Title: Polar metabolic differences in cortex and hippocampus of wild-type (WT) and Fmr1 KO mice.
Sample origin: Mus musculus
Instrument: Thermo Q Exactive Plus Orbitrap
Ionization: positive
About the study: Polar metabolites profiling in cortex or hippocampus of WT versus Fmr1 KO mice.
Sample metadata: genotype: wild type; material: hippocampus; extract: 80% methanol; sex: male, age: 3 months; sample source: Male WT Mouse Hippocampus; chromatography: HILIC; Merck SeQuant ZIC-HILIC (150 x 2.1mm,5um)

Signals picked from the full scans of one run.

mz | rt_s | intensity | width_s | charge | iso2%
340.019 | 707 | 2.9e5 | 17 | - | -
716.225 | 707 | 2.6e5 | 19 | - | -
884.893 | 707 | 2.0e5 | 23 | - | -
716.257 | 707 | 1.8e5 | 12 | - | -
693.090 | 707 | 1.5e5 | 16 | - | -
884.682 | 708 | 4.4e5 | 15 | - | -
989.113 | 708 | 2.2e5 | 17 | - | -
853.457 | 708 | 2.0e5 | 10 | - | -
987.819 | 708 | 1.6e5 | 15 | - | -
344.974 | 708 | 1.4e5 | 10 | - | -
964.645 | 708 | 1.2e5 | 12 | - | -
90.055 | 710 | 9.4e4 | 41 | - | -
739.262 | 711 | 1.7e5 | 10 | - | -
884.999 | 711 | 1.3e5 | 16 | - | -
340.063 | 712 | 2.4e5 | 31 | - | -
884.419 | 714 | 2.1e5 | 13 | - | -
189.135 | 714 | 1.6e5 | 23 | - | -
884.524 | 715 | 2.2e5 | 28 | - | -
840.498 | 715 | 1.8e5 | 7 | - | -
792.711 | 715 | 1.6e5 | 7 | - | -
652.823 | 717 | 1.2e5 | 10 | - | -
523.998 | 718 | 5.4e5 | 22 | - | -
716.193 | 718 | 1.7e5 | 9 | - | -
545.964 | 718 | 1.6e5 | 20 | - | -
840.550 | 718 | 1.6e5 | 16 | - | -
250.038 | 718 | 8.4e4 | 12 | - | -
146.980 | 720 | 1.7e5 | 35 | - | -
716.127 | 720 | 1.4e5 | 10 | - | -
405.009 | 721 | 1.2e5 | 12 | - | -
987.584 | 721 | 1.2e5 | 28 | - | -
987.642 | 726 | 1.5e5 | 18 | - | -
792.607 | 726 | 1.4e5 | 6 | - | -
124.087 | 727 | 7.1e4 | 19 | - | -
989.114 | 728 | 1.4e5 | 18 | - | -
96.045 | 728 | 7.6e4 | 13 | - | -
95.086 | 728 | 5.8e4 | 12 | - | -
934.162 | 730 | 1.4e5 | 16 | - | -
152.057 | 730 | 1.1e5 | 35 | - | -
901.804 | 730 | 1.0e5 | 13 | - | -
215.154 | 731 | 5.0e5 | 18 | - | -
128.954 | 731 | 1.4e5 | 44 | - | -
120.102 | 731 | 7.4e4 | 16 | - | -
128.071 | 731 | 6.7e4 | 10 | - | -
203.150 | 733 | 1.1e5 | 20 | - | -
987.818 | 733 | 9.2e4 | 16 | - | -
932.998 | 734 | 9.8e4 | 15 | - | -
124.041 | 736 | 8.8e4 | 19 | - | -
115.087 | 736 | 6.8e4 | 18 | - | -
152.071 | 736 | 6.6e4 | 16 | - | -
220.925 | 737 | 7.7e4 | 20 | - | -
884.947 | 739 | 2.3e5 | 22 | - | -
325.160 | 739 | 1.5e5 | 19 | - | -
164.930 | 740 | 8.1e4 | 28 | - | -
840.498 | 742 | 1.6e5 | 9 | - | -
884.892 | 743 | 1.8e5 | 10 | - | -
205.086 | 743 | 8.7e4 | 20 | - | -
884.471 | 745 | 2.0e5 | 10 | - | -
672.726 | 745 | 1.1e5 | 10 | - | -
714.474 | 746 | 1.0e5 | 13 | - | -
693.624 | 749 | 2.5e5 | 9 | - | -
232.165 | 750 | 2.7e5 | 23 | - | -
693.686 | 750 | 1.3e5 | 7 | - | -
693.593 | 750 | 1.1e5 | 13 | - | -
714.559 | 750 | 1.0e5 | 16 | - | -
714.809 | 750 | 8.8e4 | 58 | - | -
218.186 | 752 | 4.7e5 | 39 | - | -
147.118 | 752 | 9.9e4 | 20 | - | -
765.444 | 753 | 8.1e4 | 12 | - | -
739.831 | 755 | 2.9e5 | 13 | - | -
210.108 | 755 | 1.7e5 | 28 | - | -
148.110 | 755 | 1.5e5 | 19 | - | -
279.093 | 755 | 1.1e5 | 44 | - | -
117.102 | 755 | 8.7e4 | 12 | - | -
129.102 | 756 | 7.5e5 | 25 | - | -
191.102 | 756 | 6.4e5 | 20 | - | -
344.058 | 756 | 6.2e5 | 20 | 1 | -
988.937 | 756 | 4.2e5 | 9 | - | -
191.077 | 756 | 3.6e5 | 26 | - | -
112.076 | 756 | 1.1e5 | 29 | - | -
286.055 | 756 | 1.0e5 | 15 | - | -
124.087 | 756 | 7.7e4 | 6 | - | -
358.200 | 758 | 4.7e5 | 19 | - | -
988.465 | 758 | 3.7e5 | 32 | - | -
659.746 | 758 | 1.3e5 | 19 | - | -
366.040 | 758 | 1.2e5 | 15 | - | -
765.304 | 758 | 1.2e5 | 10 | - | -
101.108 | 758 | 1.0e5 | 15 | - | -
185.069 | 758 | 9.9e4 | 16 | - | -
276.071 | 758 | 9.0e4 | 15 | - | -
128.071 | 758 | 8.9e4 | 32 | - | -
226.086 | 758 | 8.2e4 | 17 | - | -
934.051 | 759 | 4.3e5 | 6 | - | -
884.576 | 759 | 3.2e5 | 9 | - | -
304.066 | 759 | 2.4e5 | 19 | - | -
367.134 | 759 | 2.3e5 | 19 | - | -
739.932 | 759 | 2.1e5 | 13 | - | -
840.448 | 759 | 1.6e5 | 51 | - | -
672.635 | 759 | 1.3e5 | 16 | - | -
147.119 | 759 | 1.2e5 | 15 | - | -
840.648 | 759 | 1.1e5 | 9 | - | -
